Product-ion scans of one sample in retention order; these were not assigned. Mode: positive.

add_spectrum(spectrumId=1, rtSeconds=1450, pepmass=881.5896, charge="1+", moz=[218.055, 219.063, 257.078, 271.094, 272.102, 313.214, 315.120, 327.120, 339.157, 341.136, 383.183, 409.198, 423.214, 425.230, 477.261, 491.276, 533.397, 545.323, 601.458, 613.386, 645.376, 713.439, 781.501, 831.552, 845.568, 849.563, 863.578, 881.586], abundance=[9, 4, 11, 9, 4, 4, 8, 6, 4, 100, 5, 38, 17, 6, 8, 6, 6, 12, 9, 16, 8, 5, 10, 8, 7, 26, 34, 45])

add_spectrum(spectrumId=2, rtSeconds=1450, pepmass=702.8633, moz=[87.042, 90.974, 158.964, 226.951, 294.939, 362.926, 635.522], abundance=[1, 78, 25, 100, 3, 10, 23])

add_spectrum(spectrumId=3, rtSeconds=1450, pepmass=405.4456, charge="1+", moz=[55.055, 57.070, 67.054, 69.070, 71.086, 81.069, 83.085, 85.100, 95.082, 97.097, 99.040, 99.112, 109.097, 111.113, 125.131, 132.986, 133.982, 139.148, 155.083, 172.794, 173.132, 304.162, 316.154, 345.334, 348.290, 349.293, 387.185, 397.366], abundance=[41, 74, 3, 100, 54, 4, 76, 30, 4, 85, 2, 2, 2, 43, 14, 2, 4, 2, 3, 2, 1, 9, 2, 6, 8, 52, 2, 1])

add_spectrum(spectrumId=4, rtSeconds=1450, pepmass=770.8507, moz=[81.069, 90.974, 95.082, 158.964, 226.951, 294.939, 304.162, 362.926, 430.914, 635.522], abundance=[1, 79, 1, 30, 100, 6, 1, 19, 3, 18])

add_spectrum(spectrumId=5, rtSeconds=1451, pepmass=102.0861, moz=[56.050, 57.070, 58.065, 59.073, 60.045, 60.081, 72.045, 72.081, 74.060, 74.097, 84.080, 87.066, 102.086], abundance=[1, 1, 37, 33, 1, 6, 1, 4, 5, 20, 1, 15, 100])

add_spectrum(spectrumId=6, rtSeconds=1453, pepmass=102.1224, moz=[56.050, 57.070, 58.065, 59.073, 60.081, 72.044, 72.081, 74.060, 74.097, 87.066, 102.122], abundance=[1, 1, 45, 43, 6, 2, 6, 3, 17, 20, 100])

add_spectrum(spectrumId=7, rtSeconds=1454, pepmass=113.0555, moz=[55.018, 55.055, 57.034, 58.065, 67.054, 69.034, 71.049, 74.971, 78.090, 83.049, 85.064, 95.046, 95.967, 113.055], abundance=[3, 13, 1, 5, 8, 1, 3, 1, 1, 100, 5, 13, 1, 7])

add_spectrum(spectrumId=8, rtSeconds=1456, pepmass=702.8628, moz=[87.042, 90.974, 158.964, 226.951, 294.939, 362.926, 430.914, 635.522], abundance=[1, 78, 26, 100, 4, 9, 1, 19])

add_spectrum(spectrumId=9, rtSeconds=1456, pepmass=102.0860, moz=[56.050, 57.070, 58.065, 59.073, 60.045, 60.081, 72.044, 72.081, 74.060, 74.096, 87.066, 102.086], abundance=[1, 1, 33, 31, 1, 6, 1, 3, 3, 16, 13, 100])

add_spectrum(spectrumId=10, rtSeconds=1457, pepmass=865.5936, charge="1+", moz=[67.054, 81.069, 95.082, 218.055, 257.078, 272.102, 341.136, 357.167, 381.276, 425.230, 451.245, 477.261, 519.308, 545.324, 559.339, 561.319, 577.349, 613.386, 627.402, 645.412, 695.464, 713.475, 749.511, 789.542, 807.553, 833.568, 847.584, 865.593], abundance=[3, 4, 4, 3, 5, 4, 3, 4, 4, 6, 6, 31, 3, 14, 4, 2, 3, 4, 3, 4, 3, 4, 12, 6, 13, 17, 44, 100])

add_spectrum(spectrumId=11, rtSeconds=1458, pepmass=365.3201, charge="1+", moz=[55.055, 57.070, 67.054, 69.070, 71.086, 81.069, 83.085, 90.974, 93.066, 95.082, 97.097, 109.097, 111.113, 123.114, 129.068, 131.085, 137.133, 142.078, 155.085, 157.101, 158.964, 159.117, 171.117, 183.117, 197.132, 211.148, 225.163, 365.320], abundance=[2, 2, 4, 5, 1, 10, 3, 4, 1, 28, 2, 8, 1, 4, 2, 1, 2, 5, 1, 67, 2, 33, 4, 2, 3, 3, 1, 100])

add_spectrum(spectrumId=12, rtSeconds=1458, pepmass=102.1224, moz=[56.050, 57.070, 58.065, 59.073, 60.081, 72.045, 72.081, 74.060, 74.097, 87.066, 102.122], abundance=[1, 1, 49, 45, 7, 2, 5, 4, 19, 20, 100])

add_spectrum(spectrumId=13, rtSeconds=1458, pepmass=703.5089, moz=[57.070, 67.054, 81.069, 90.974, 91.977, 158.964, 159.967, 226.951, 227.955, 362.927, 447.308, 635.521, 703.510], abundance=[1, 1, 1, 26, 1, 5, 1, 19, 5, 2, 1, 100, 2])

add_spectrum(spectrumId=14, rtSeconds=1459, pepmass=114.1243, moz=[55.018, 55.055, 58.065, 67.054, 68.050, 69.070, 70.065, 71.086, 72.081, 73.047, 79.054, 86.095, 91.055, 96.077, 97.061, 114.124], abundance=[6, 18, 72, 7, 9, 67, 6, 10, 13, 11, 100, 10, 11, 69, 21, 92])

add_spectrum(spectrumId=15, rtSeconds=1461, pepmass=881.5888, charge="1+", moz=[218.055, 229.120, 257.078, 272.102, 329.208, 339.157, 341.136, 357.167, 383.183, 409.198, 423.214, 425.230, 477.261, 491.277, 515.386, 533.397, 545.323, 559.303, 561.319, 577.313, 613.386, 645.376, 681.449, 713.439, 781.501, 849.563, 863.579, 881.586], abundance=[17, 35, 17, 14, 11, 10, 95, 10, 10, 17, 16, 18, 20, 9, 11, 25, 80, 18, 14, 50, 63, 13, 8, 12, 10, 29, 56, 100])

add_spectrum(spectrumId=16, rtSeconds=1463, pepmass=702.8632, moz=[90.974, 105.065, 158.964, 226.952, 294.939, 362.926, 635.522], abundance=[76, 1, 26, 100, 4, 10, 5])

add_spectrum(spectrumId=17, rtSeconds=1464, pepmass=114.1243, moz=[55.018, 55.055, 58.065, 67.054, 68.050, 69.045, 69.070, 71.049, 71.086, 72.081, 73.047, 79.054, 86.095, 91.055, 96.077, 97.060, 114.124], abundance=[8, 16, 66, 9, 15, 5, 97, 6, 12, 15, 7, 100, 15, 14, 80, 28, 71])

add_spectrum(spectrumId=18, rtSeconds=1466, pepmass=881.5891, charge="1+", moz=[67.054, 81.069, 95.082, 218.055, 257.078, 272.102, 329.209, 341.136, 357.167, 397.271, 409.198, 423.215, 425.230, 451.245, 475.282, 477.261, 533.396, 545.324, 577.313, 613.386, 681.448, 697.444, 713.438, 781.501, 817.572, 849.559, 863.579, 881.586], abundance=[6, 7, 6, 11, 13, 7, 9, 27, 6, 5, 15, 5, 8, 5, 6, 31, 12, 19, 14, 8, 40, 5, 8, 13, 8, 16, 46, 100])

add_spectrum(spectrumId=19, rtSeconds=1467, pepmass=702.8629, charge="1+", moz=[90.974, 105.065, 158.964, 226.952, 294.939, 362.926], abundance=[75, 1, 26, 100, 4, 10])

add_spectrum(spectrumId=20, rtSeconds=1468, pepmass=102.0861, moz=[56.050, 57.070, 58.065, 59.073, 60.045, 60.081, 72.045, 72.081, 74.060, 74.097, 87.066, 102.086], abundance=[1, 1, 36, 30, 1, 6, 1, 3, 4, 17, 14, 100])

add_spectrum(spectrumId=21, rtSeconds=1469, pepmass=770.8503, moz=[90.974, 158.964, 226.951, 294.939, 362.926, 430.914], abundance=[79, 30, 100, 6, 19, 3])

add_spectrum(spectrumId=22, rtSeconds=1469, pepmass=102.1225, moz=[56.050, 57.070, 58.065, 59.073, 60.081, 72.045, 72.081, 74.060, 74.097, 87.066, 102.122], abundance=[1, 1, 38, 34, 6, 1, 5, 4, 19, 17, 100])

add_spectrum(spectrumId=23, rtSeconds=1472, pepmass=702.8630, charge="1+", moz=[90.974, 158.964, 226.951, 294.939, 362.926], abundance=[74, 26, 100, 4, 9])

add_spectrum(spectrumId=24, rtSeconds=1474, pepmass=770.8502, moz=[90.974, 158.964, 226.951, 294.939, 362.926, 430.914], abundance=[76, 30, 100, 6, 20, 3])

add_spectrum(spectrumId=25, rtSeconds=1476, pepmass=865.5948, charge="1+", moz=[81.069, 218.055, 257.078, 272.102, 381.276, 383.183, 409.198, 425.230, 477.261, 491.276, 493.292, 509.287, 545.324, 559.339, 577.350, 613.386, 629.381, 645.411, 671.428, 681.448, 697.443, 739.490, 765.506, 789.542, 807.553, 833.568, 847.584, 865.594], abundance=[3, 3, 5, 4, 2, 4, 21, 3, 9, 3, 2, 4, 2, 3, 5, 4, 6, 3, 4, 7, 11, 4, 12, 5, 4, 10, 52, 100])

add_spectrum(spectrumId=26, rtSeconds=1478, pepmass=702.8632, moz=[73.047, 90.974, 91.055, 114.070, 158.964, 167.055, 223.064, 225.043, 226.951, 227.040, 285.009, 286.009, 287.006, 294.939, 299.062, 300.062, 301.058, 355.070, 356.070, 357.066, 358.066, 359.028, 360.028, 361.025, 362.926], abundance=[4, 72, 9, 3, 25, 1, 1, 3, 100, 1, 2, 1, 2, 3, 3, 2, 2, 2, 3, 3, 2, 1, 1, 1, 9])

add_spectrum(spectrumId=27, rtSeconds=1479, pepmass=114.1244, moz=[55.055, 58.065, 67.054, 68.050, 69.070, 71.049, 71.086, 72.081, 73.047, 79.054, 86.095, 91.055, 96.077, 97.061, 114.124], abundance=[14, 76, 10, 8, 81, 6, 12, 10, 8, 100, 12, 9, 75, 26, 90])

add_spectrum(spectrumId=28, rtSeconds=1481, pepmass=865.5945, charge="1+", moz=[81.069, 95.082, 218.055, 257.078, 272.102, 409.198, 425.230, 441.225, 449.339, 477.261, 491.276, 493.293, 509.287, 517.402, 559.339, 577.349, 627.401, 629.381, 697.444, 739.490, 747.531, 765.506, 789.542, 791.587, 807.552, 833.568, 847.584, 865.594], abundance=[3, 2, 3, 6, 3, 9, 2, 2, 3, 8, 3, 2, 4, 3, 3, 3, 2, 7, 3, 2, 2, 8, 26, 3, 11, 11, 45, 100])

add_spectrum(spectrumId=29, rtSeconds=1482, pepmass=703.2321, moz=[73.047, 90.974, 91.055, 92.054, 114.070, 158.964, 167.055, 223.064, 225.043, 226.042, 226.951, 227.040, 285.010, 286.009, 287.006, 294.939, 299.062, 300.061, 301.058, 355.070, 356.070, 357.066, 358.066, 359.029, 360.028, 361.025, 362.025, 362.926], abundance=[11, 78, 19, 2, 6, 27, 3, 3, 6, 2, 100, 2, 5, 3, 4, 3, 5, 4, 4, 6, 7, 7, 5, 2, 2, 3, 2, 8])

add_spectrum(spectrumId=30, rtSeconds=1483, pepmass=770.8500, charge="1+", moz=[90.974, 158.964, 226.951, 294.939, 362.926, 430.914], abundance=[80, 31, 100, 7, 20, 3])

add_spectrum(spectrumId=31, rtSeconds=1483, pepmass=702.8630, moz=[73.047, 90.974, 91.055, 114.070, 158.964, 167.055, 223.064, 225.043, 226.042, 226.951, 227.040, 283.030, 285.010, 286.009, 287.006, 294.939, 299.062, 300.061, 301.058, 355.070, 356.070, 357.066, 358.067, 359.028, 360.028, 361.025, 362.026, 362.926], abundance=[5, 74, 10, 4, 26, 1, 1, 3, 1, 100, 1, 1, 3, 1, 2, 4, 3, 2, 2, 4, 4, 4, 2, 1, 1, 2, 1, 10])

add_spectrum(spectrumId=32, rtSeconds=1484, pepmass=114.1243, moz=[55.018, 55.055, 58.065, 67.054, 68.050, 69.070, 70.065, 71.086, 72.081, 73.047, 79.054, 86.095, 91.055, 96.077, 97.061, 114.124], abundance=[6, 11, 51, 11, 4, 80, 6, 10, 13, 7, 100, 10, 6, 60, 21, 87])

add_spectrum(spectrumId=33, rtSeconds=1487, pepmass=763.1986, moz=[73.047, 91.055, 92.054, 92.058, 93.051, 114.070, 167.055, 223.063, 224.062, 225.043, 225.060, 226.042, 227.040, 268.978, 283.030, 284.029, 285.009, 285.027, 286.008, 287.006, 299.062, 300.061, 301.058, 302.057, 355.070, 356.070, 357.066, 358.066], abundance=[48, 100, 10, 7, 9, 35, 9, 26, 10, 49, 11, 17, 19, 8, 12, 7, 32, 8, 20, 19, 40, 24, 24, 8, 45, 48, 44, 24])

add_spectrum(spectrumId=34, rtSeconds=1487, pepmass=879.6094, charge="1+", moz=[67.054, 69.070, 81.069, 93.066, 95.082, 231.063, 233.190, 272.089, 367.261, 387.178, 435.323, 455.240, 503.386, 505.292, 523.303, 571.448, 575.334, 591.365, 639.511, 643.396, 653.526, 671.537, 711.458, 779.520, 805.573, 847.584, 861.601, 879.611], abundance=[7, 6, 10, 7, 7, 65, 15, 6, 12, 14, 24, 17, 13, 5, 17, 10, 15, 7, 19, 27, 21, 100, 11, 7, 17, 22, 9, 70])

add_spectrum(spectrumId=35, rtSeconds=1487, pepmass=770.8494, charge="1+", moz=[90.974, 158.964, 226.951, 294.939, 362.926, 430.914], abundance=[72, 29, 100, 6, 20, 3])

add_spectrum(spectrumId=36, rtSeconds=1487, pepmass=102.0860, moz=[56.050, 57.070, 58.065, 59.073, 60.045, 60.081, 70.065, 72.044, 72.081, 74.060, 74.096, 87.066, 102.086], abundance=[1, 1, 36, 31, 1, 7, 1, 1, 4, 4, 17, 15, 100])

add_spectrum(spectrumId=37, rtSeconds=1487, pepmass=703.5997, moz=[57.070, 59.049, 67.054, 73.029, 73.047, 81.069, 90.974, 91.055, 91.977, 95.082, 114.070, 158.964, 159.967, 225.043, 226.951, 227.955, 285.010, 294.939, 299.062, 300.062, 301.060, 355.070, 356.071, 357.068, 362.926, 363.930, 635.520, 703.600], abundance=[1, 1, 1, 1, 1, 1, 23, 3, 2, 1, 2, 7, 2, 1, 25, 10, 1, 1, 1, 1, 1, 1, 1, 1, 2, 1, 2, 100])

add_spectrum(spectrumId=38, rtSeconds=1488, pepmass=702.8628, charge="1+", moz=[90.974, 158.964, 226.951, 294.939, 362.926], abundance=[73, 26, 100, 4, 10])

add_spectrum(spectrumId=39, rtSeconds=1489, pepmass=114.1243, moz=[55.018, 55.055, 58.065, 67.054, 68.050, 69.045, 69.070, 70.065, 71.086, 72.081, 73.047, 79.054, 86.095, 91.055, 96.077, 97.061, 114.124], abundance=[6, 17, 93, 12, 8, 8, 77, 6, 13, 15, 15, 100, 8, 13, 89, 32, 95])

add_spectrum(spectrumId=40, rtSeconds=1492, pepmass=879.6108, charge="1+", moz=[67.054, 81.069, 93.066, 95.082, 231.063, 233.190, 272.089, 355.152, 367.261, 387.178, 423.215, 435.323, 455.240, 523.303, 571.448, 573.355, 575.334, 591.366, 639.511, 641.416, 643.396, 653.526, 671.537, 779.521, 805.573, 847.584, 861.600, 879.608], abundance=[5, 10, 5, 5, 55, 11, 5, 4, 20, 10, 4, 9, 14, 9, 17, 5, 23, 5, 10, 5, 8, 21, 100, 15, 8, 12, 9, 58])

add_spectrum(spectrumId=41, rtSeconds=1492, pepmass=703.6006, moz=[57.070, 81.069, 87.042, 90.974, 91.055, 91.977, 95.082, 158.964, 159.967, 160.035, 226.951, 227.955, 294.939, 357.067, 362.927, 363.930, 421.308, 635.522, 657.507, 703.600], abundance=[1, 1, 1, 19, 1, 1, 1, 6, 2, 1, 21, 8, 1, 1, 1, 1, 1, 6, 1, 100])

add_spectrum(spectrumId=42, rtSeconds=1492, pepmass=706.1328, moz=[57.070, 59.049, 90.974, 95.082, 147.117, 155.081, 158.964, 178.137, 179.857, 211.086, 212.913, 226.951, 251.046, 257.785, 268.795, 304.167, 324.041, 327.078, 334.337, 383.141, 439.203, 487.940, 495.266, 551.328, 604.277, 607.390, 663.454, 706.132], abundance=[25, 3, 9, 3, 3, 4, 4, 3, 4, 3, 3, 11, 5, 3, 3, 6, 3, 59, 3, 33, 22, 3, 33, 70, 3, 51, 15, 100])

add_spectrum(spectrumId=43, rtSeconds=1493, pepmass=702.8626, moz=[90.974, 158.964, 226.951, 294.939, 362.926], abundance=[74, 26, 100, 4, 10])

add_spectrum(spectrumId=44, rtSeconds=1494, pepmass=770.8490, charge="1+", moz=[90.974, 158.964, 226.952, 294.939, 362.926, 430.914], abundance=[77, 30, 100, 6, 19, 3])

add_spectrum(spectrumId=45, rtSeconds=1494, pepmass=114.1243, moz=[55.018, 55.055, 58.065, 67.054, 68.050, 69.045, 69.070, 70.065, 71.086, 72.081, 73.047, 79.054, 84.080, 86.095, 91.055, 96.077, 97.061, 114.124], abundance=[7, 16, 79, 11, 13, 4, 74, 5, 10, 13, 12, 75, 5, 11, 10, 60, 23, 100])

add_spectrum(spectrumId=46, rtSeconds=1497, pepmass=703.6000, moz=[57.070, 67.054, 69.070, 81.069, 90.974, 91.977, 95.082, 158.964, 159.967, 226.951, 227.955, 294.939, 362.926, 363.929, 421.307, 635.521, 657.507, 703.600], abundance=[1, 1, 1, 1, 16, 2, 1, 5, 1, 16, 7, 1, 2, 1, 1, 6, 1, 100])

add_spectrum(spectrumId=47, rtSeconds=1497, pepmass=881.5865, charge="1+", moz=[67.054, 81.069, 90.974, 93.066, 95.082, 161.057, 217.011, 218.055, 231.063, 257.078, 261.146, 341.136, 409.198, 465.334, 509.251, 645.376, 672.540, 673.544, 711.494, 781.498, 791.521, 805.537, 823.547, 831.552, 847.585, 849.563, 863.578, 881.585], abundance=[8, 7, 6, 6, 8, 7, 7, 7, 14, 10, 6, 11, 93, 6, 9, 10, 8, 18, 6, 6, 8, 14, 11, 11, 5, 46, 38, 100])

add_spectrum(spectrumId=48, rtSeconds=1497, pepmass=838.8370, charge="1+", moz=[90.974, 158.964, 226.951, 294.939, 362.926, 430.914], abundance=[94, 46, 100, 12, 45, 15])

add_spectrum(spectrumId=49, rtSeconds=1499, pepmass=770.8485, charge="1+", moz=[90.974, 158.964, 226.951, 294.939, 362.926, 430.914], abundance=[77, 31, 100, 6, 19, 3])

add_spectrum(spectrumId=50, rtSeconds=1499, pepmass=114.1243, moz=[55.018, 55.055, 58.065, 67.054, 68.050, 69.045, 69.070, 70.065, 71.086, 72.081, 73.047, 79.054, 86.095, 91.055, 96.077, 97.061, 114.124], abundance=[4, 20, 81, 7, 11, 4, 69, 8, 12, 14, 7, 79, 11, 8, 55, 21, 100])

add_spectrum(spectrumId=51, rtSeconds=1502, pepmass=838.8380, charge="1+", moz=[90.974, 158.964, 226.951, 294.939, 362.926, 430.914], abundance=[87, 47, 100, 12, 45, 17])

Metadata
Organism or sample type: Caenorhabditis elegans
Acquired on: Q Exactive HF
Genotype: cest-33 mutant
Material: worm body (endo-metabolome)
Method: positive ion mode
Title: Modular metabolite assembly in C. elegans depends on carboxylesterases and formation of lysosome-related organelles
